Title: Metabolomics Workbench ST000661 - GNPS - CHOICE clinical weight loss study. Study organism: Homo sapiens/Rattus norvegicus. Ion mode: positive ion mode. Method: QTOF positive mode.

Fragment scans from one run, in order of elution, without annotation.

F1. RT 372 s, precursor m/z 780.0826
{"mz": [184.0725, 185.0949, 758.5612, 758.5781, 758.6039, 759.5650, 759.5913, 760.5653],
 "ab": [100, 10, 31, 15, 31, 31, 93, 77]}

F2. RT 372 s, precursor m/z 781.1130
{"mz": [146.9810, 184.0730, 575.5007, 597.4850, 721.4828],
 "ab": [6, 66, 25, 60, 100]}

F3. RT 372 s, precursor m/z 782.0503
{"mz": [124.9999, 184.0732, 576.5023, 598.4845, 722.4782, 780.0734, 780.1165, 782.0613],
 "ab": [4, 100, 5, 4, 7, 9, 5, 5]}

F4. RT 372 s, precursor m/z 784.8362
{"mz": [124.9998, 184.0734, 185.0760, 186.0774, 782.0859],
 "ab": [5, 100, 40, 16, 8]}

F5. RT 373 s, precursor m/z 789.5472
{"mz": [162.9582, 184.0740, 186.0721, 343.1938, 478.3345, 502.3353, 526.2579, 526.3226, 606.5338, 661.4189, 737.4431, 757.5980, 772.5380, 772.5806, 789.5422],
 "ab": [4, 6, 1, 1, 14, 9, 1, 1, 1, 16, 4, 3, 5, 3, 100]}

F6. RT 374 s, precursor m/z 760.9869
{"mz": [125.0008, 184.0741, 185.0770, 186.0781],
 "ab": [5, 100, 30, 12]}

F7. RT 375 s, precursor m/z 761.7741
{"mz": [184.0740, 185.0770, 186.0781, 187.0807, 759.1655],
 "ab": [100, 43, 32, 4, 6]}

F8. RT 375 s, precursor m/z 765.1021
{"mz": [623.5028, 624.5083],
 "ab": [100, 11]}

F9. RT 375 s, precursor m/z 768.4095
{"mz": [184.0734, 185.0765, 599.4955, 626.5195, 627.5182, 758.1901, 758.5688, 759.5762, 759.6269, 760.5768],
 "ab": [50, 7, 5, 8, 16, 7, 91, 100, 6, 75]}

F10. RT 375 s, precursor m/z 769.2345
{"mz": [125.0020, 184.0742, 185.0776, 627.5360, 758.5612, 759.5698, 760.5677, 761.5740, 761.5886, 762.5602],
 "ab": [12, 84, 6, 19, 24, 98, 100, 77, 14, 7]}

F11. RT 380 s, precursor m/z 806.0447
{"mz": [125.0064, 184.0738, 622.5098, 623.5045, 746.5057, 747.5852, 784.5816, 785.5818, 785.6152, 787.6052],
 "ab": [12, 100, 20, 27, 66, 66, 7, 88, 15, 30]}

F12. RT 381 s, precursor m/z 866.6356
{"mz": [184.0736, 606.5488, 808.5838, 835.6162, 866.6436],
 "ab": [20, 4, 100, 4, 12]}

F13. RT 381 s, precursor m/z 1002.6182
{"mz": [184.0723, 808.5858, 1002.6158],
 "ab": [12, 100, 19]}

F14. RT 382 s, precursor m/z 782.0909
{"mz": [125.0005, 184.0721],
 "ab": [10, 100]}

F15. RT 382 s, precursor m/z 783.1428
{"mz": [124.9998, 184.0735, 758.5898],
 "ab": [5, 100, 6]}

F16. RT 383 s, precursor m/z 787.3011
{"mz": [125.0004, 184.0732, 185.0771, 186.0774, 784.0924, 784.5848],
 "ab": [9, 100, 25, 11, 7, 41]}

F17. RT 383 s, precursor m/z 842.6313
{"mz": [184.0727, 784.5844, 842.6286],
 "ab": [23, 100, 30]}

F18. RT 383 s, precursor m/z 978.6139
{"mz": [184.0733, 784.5849, 978.6136],
 "ab": [11, 100, 14]}

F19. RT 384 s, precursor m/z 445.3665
{"mz": [111.1195, 123.1159, 139.0787, 159.0995, 243.1169, 307.3141, 385.3435, 385.3698, 403.3549, 403.3669, 403.3872, 417.3765],
 "ab": [13, 5, 38, 10, 6, 21, 16, 8, 8, 25, 37, 100]}

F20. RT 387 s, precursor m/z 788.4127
{"mz": [125.0000, 146.9814, 184.0730, 185.0770, 186.0787, 187.0784, 603.5192, 603.5357, 605.4922, 729.4832, 745.4684, 786.5859],
 "ab": [4, 6, 82, 23, 25, 5, 5, 16, 10, 100, 5, 5]}

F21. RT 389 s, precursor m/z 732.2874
{"mz": [125.0002, 184.0733, 185.0767, 713.5942],
 "ab": [7, 100, 5, 7]}

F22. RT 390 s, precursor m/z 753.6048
{"mz": [184.0740, 570.5219, 694.5146],
 "ab": [19, 74, 100]}

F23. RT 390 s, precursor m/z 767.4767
{"mz": [184.0729, 185.0761, 625.5180, 626.5217],
 "ab": [100, 14, 4, 31]}

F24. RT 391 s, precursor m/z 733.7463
{"mz": [184.0736, 185.0765, 186.0777, 715.6035],
 "ab": [100, 33, 14, 4]}

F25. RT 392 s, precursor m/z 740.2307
{"mz": [125.0010, 184.0735, 185.0745, 186.0758],
 "ab": [12, 100, 41, 15]}

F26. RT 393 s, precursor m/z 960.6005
{"mz": [184.0736, 625.5121, 766.5743, 768.6027, 960.6120],
 "ab": [10, 7, 100, 6, 21]}

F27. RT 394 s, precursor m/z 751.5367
{"mz": [125.0023, 184.0736, 366.2649, 386.2756, 387.2798, 388.2826, 388.3019, 601.5286, 609.5268, 610.5296, 610.5546, 742.5685, 751.5441],
 "ab": [3, 34, 5, 9, 13, 6, 2, 16, 14, 35, 3, 6, 100]}

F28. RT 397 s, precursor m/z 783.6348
{"mz": [184.0733, 578.5251, 599.4997, 600.5034, 724.4979, 783.6318],
 "ab": [68, 4, 3, 13, 20, 100]}

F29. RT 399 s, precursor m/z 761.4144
{"mz": [124.9999, 184.0733, 185.0760, 759.1676],
 "ab": [5, 100, 13, 4]}

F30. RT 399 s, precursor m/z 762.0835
{"mz": [125.0003, 184.0734, 185.0760, 759.1635],
 "ab": [6, 100, 21, 5]}
